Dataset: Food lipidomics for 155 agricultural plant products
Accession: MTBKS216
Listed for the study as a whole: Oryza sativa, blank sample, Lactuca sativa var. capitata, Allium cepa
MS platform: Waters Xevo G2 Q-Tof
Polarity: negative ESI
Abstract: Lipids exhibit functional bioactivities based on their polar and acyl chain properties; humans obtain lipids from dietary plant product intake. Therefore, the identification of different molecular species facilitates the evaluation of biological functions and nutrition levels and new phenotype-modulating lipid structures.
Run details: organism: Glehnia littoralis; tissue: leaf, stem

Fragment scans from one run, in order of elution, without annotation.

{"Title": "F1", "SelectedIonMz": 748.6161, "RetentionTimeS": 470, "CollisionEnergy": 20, "msms": [[748.6193,100.00],[732.5542,1.46],[679.5445,0.58],[653.5157,1.35],[598.4846,0.57],[506.5546,0.55],[501.3653,1.00],[476.3691,0.52],[408.3377,0.98],[408.2952,0.54],[407.2958,0.83],[340.2435,0.61],[339.2388,4.88],[281.1548,1.44],[271.1702,1.27],[270.1874,0.94],[256.1553,3.62],[203.1229,3.16],[203.1085,5.88],[202.1897,0.54],[202.0998,26.05],[191.1076,0.84],[190.0942,0.68],[189.0977,1.35],[189.0840,1.32],[188.0880,4.86],[188.0748,0.85],[185.0876,0.81],[176.0848,0.81],[163.0727,1.89],[162.0697,2.10],[149.0584,5.73],[136.0533,0.52]]}

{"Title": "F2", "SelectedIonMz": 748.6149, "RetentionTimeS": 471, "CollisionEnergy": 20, "msms": [[748.6134,100.00],[733.5626,1.06],[680.5350,1.12],[543.4428,1.48],[520.0468,1.30],[475.3645,1.17],[407.2813,0.63],[393.2904,1.19],[340.2339,0.66],[339.2289,2.30],[325.0344,0.59],[271.1653,2.03],[256.1469,1.74],[225.0516,1.12],[217.1305,1.03],[203.1154,3.18],[203.1036,2.30],[202.1022,28.69],[188.0851,5.57],[187.0768,1.10],[163.0764,1.64],[162.0671,1.49],[149.0602,9.90],[136.0475,1.10]]}

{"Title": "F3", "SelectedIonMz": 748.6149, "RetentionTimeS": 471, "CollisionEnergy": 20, "msms": [[748.6187,100.00],[736.5494,0.54],[734.5874,0.69],[624.9050,1.88],[543.4641,0.74],[486.3138,0.60],[476.3522,1.10],[475.3516,0.79],[422.2929,0.76],[410.3479,0.71],[410.2979,0.65],[392.2729,0.51],[363.8209,0.79],[339.2334,3.08],[324.2163,0.83],[271.1729,4.52],[256.1533,0.71],[256.1403,1.50],[204.1025,0.53],[203.1052,4.47],[202.1002,21.23],[190.1020,0.61],[189.0894,0.85],[188.0918,4.16],[188.0763,0.61],[162.0692,0.51],[149.0650,7.78],[149.0571,3.44]]}

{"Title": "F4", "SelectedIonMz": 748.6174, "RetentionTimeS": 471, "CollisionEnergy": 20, "msms": [[748.6174,100.00],[655.5396,3.03],[611.4639,0.60],[596.5184,0.52],[544.4075,1.10],[479.9507,1.18],[477.3753,1.30],[475.3604,0.69],[474.3320,1.07],[432.3072,1.16],[412.1711,0.83],[408.3025,0.71],[340.2291,0.91],[296.1724,0.72],[273.1714,1.74],[271.1691,4.29],[270.1608,1.33],[260.1804,0.50],[257.1731,0.75],[256.1501,4.17],[203.1136,3.85],[203.0994,3.24],[202.0974,25.07],[202.0749,0.61],[190.1082,0.56],[189.0918,2.41],[188.0845,6.00],[187.0762,1.03],[184.1034,3.24],[163.0632,0.89],[149.0606,6.35],[137.0634,0.71]]}

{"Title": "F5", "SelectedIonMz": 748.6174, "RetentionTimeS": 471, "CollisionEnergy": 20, "msms": [[748.6188,100.00],[738.9883,1.33],[731.6179,0.72],[679.5633,5.22],[611.4711,0.73],[567.7303,0.72],[476.3565,0.99],[475.3594,1.47],[416.4270,0.81],[407.2910,2.68],[406.2933,1.12],[339.2366,1.04],[338.2487,1.04],[324.2025,1.56],[271.1763,1.71],[257.1452,0.94],[256.1480,2.43],[203.1054,4.79],[202.0999,35.57],[190.0921,0.94],[188.0801,3.83],[183.8968,3.43],[173.0621,0.77],[150.0657,0.72],[149.0587,12.23],[135.1621,0.99]]}

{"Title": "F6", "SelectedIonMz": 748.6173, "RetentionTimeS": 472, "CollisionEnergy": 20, "msms": [[748.6205,100.00],[746.5615,0.57],[732.6160,0.67],[732.5724,0.94],[543.4452,0.83],[543.4145,1.35],[539.2050,0.78],[475.3782,0.76],[460.3431,0.80],[407.3310,0.70],[397.4037,0.58],[340.2521,1.79],[339.2513,0.63],[339.2282,0.76],[299.2076,0.80],[272.1848,0.91],[271.1688,2.42],[271.1535,2.26],[270.1498,1.69],[257.1501,2.96],[256.1502,3.79],[203.1138,3.14],[203.0931,6.15],[202.1727,1.70],[202.0990,17.25],[201.0984,0.57],[191.0978,1.10],[190.1026,0.94],[189.0843,1.25],[188.0900,7.49],[173.8712,1.36],[163.0812,0.57],[162.0730,0.81],[162.0629,0.75],[150.0629,1.02],[149.0623,5.28]]}

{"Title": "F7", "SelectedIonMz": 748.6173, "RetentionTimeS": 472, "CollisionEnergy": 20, "msms": [[748.6193,100.00],[746.2855,1.20],[733.6317,0.63],[732.5793,0.73],[680.5450,0.80],[614.5091,0.64],[543.4058,0.94],[532.4280,0.51],[475.3598,1.03],[422.3081,0.51],[418.1062,1.26],[407.3041,0.51],[406.2937,0.58],[392.2625,2.98],[353.2550,0.58],[341.2409,2.30],[340.2421,1.13],[339.2285,0.85],[324.2120,0.82],[273.1913,1.18],[272.1948,1.18],[270.1783,1.34],[256.1498,5.02],[204.1030,0.84],[203.1090,1.01],[203.0984,2.70],[202.2094,1.38],[202.1019,15.99],[189.0920,1.60],[188.0835,7.13],[162.0747,1.15],[161.0908,0.54],[149.0630,5.73],[146.9622,0.52]]}

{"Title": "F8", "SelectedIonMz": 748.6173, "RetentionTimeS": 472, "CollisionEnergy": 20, "msms": [[748.6180,100.00],[679.5433,0.54],[564.6329,0.65],[528.4061,0.64],[468.3977,0.77],[408.2898,0.72],[407.3015,1.49],[392.2735,0.69],[339.2396,3.30],[271.1697,1.86],[257.1593,0.85],[256.1509,1.97],[217.1358,0.57],[203.1105,2.86],[203.0951,1.09],[202.1042,11.13],[189.0921,2.48],[188.0779,6.15],[186.0633,2.46],[150.0611,2.01],[149.1619,0.67],[149.0677,2.38],[149.0546,1.66],[136.0462,0.57]]}

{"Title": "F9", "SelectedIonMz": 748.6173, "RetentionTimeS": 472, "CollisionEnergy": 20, "msms": [[748.6179,100.00],[613.4957,0.50],[611.5147,0.86],[582.5014,0.58],[518.0887,0.65],[476.3723,0.83],[413.4670,0.50],[407.4035,1.21],[392.2741,0.92],[379.3055,0.53],[339.2333,1.04],[324.2067,1.16],[321.2088,1.66],[271.1746,1.08],[256.1505,1.75],[203.1174,2.28],[202.0987,14.98],[189.1010,1.29],[188.1096,1.20],[188.0850,1.45],[187.1453,0.55],[150.0614,1.26],[149.0601,8.23],[136.0535,1.11]]}

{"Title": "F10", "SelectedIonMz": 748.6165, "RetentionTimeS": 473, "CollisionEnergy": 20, "msms": [[748.6126,100.00],[746.9698,0.60],[734.5682,0.95],[733.4645,0.62],[611.4937,0.71],[543.4232,1.69],[476.3691,1.90],[475.3739,5.26],[462.3634,0.71],[411.4650,1.48],[410.3174,1.45],[407.3049,1.91],[382.2797,0.71],[377.2556,0.79],[369.2775,0.76],[340.2530,3.45],[340.2321,1.79],[339.2389,2.43],[323.2915,1.50],[283.0654,0.62],[281.1621,0.88],[273.1898,1.45],[271.1677,5.78],[258.1657,3.36],[257.1496,1.14],[256.1457,3.41],[203.1042,3.81],[202.0948,7.48],[190.1022,1.02],[189.0910,1.36],[188.0882,6.64],[186.0709,1.29],[175.1448,1.76],[150.0655,1.43],[149.0629,11.43],[136.0597,1.02]]}

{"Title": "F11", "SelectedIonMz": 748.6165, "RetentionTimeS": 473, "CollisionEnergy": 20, "msms": [[748.6138,100.00],[746.5891,0.55],[732.5978,4.93],[680.5178,0.68],[666.5365,1.21],[614.5067,0.66],[611.4842,1.19],[545.4214,0.55],[475.3810,1.73],[423.1564,1.71],[408.2992,0.90],[392.2768,0.59],[353.2489,0.57],[340.2534,2.11],[340.2345,1.20],[339.2303,5.65],[315.1863,0.57],[272.1800,1.97],[271.1682,1.51],[269.1620,0.62],[259.1652,0.55],[256.1472,3.53],[203.0969,4.33],[202.1244,0.78],[202.0980,11.36],[188.0839,1.40],[162.0671,1.26],[149.1021,2.44],[149.0704,1.84],[149.0605,5.70],[145.1068,0.59]]}

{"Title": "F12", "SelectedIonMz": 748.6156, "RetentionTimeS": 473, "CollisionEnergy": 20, "msms": [[748.6146,100.00],[744.6045,0.56],[734.5921,2.06],[733.7388,0.61],[679.5431,0.99],[613.5068,0.76],[544.4240,0.84],[537.8023,0.64],[490.3997,0.61],[460.3390,0.56],[339.2362,0.54],[338.2335,0.89],[321.2191,0.92],[272.1802,1.43],[271.1823,1.71],[271.1609,3.19],[270.1579,1.15],[258.1552,1.78],[257.1430,0.71],[256.1497,9.12],[256.1296,2.57],[214.1008,0.69],[204.1221,2.27],[203.1036,1.17],[202.1047,7.14],[202.0853,3.41],[191.1032,0.64],[190.0997,0.87],[189.0901,1.53],[188.0933,3.13],[188.0812,4.51],[174.0740,0.59],[173.0649,0.61],[151.0766,1.20],[149.0638,8.36],[149.0506,1.20]]}
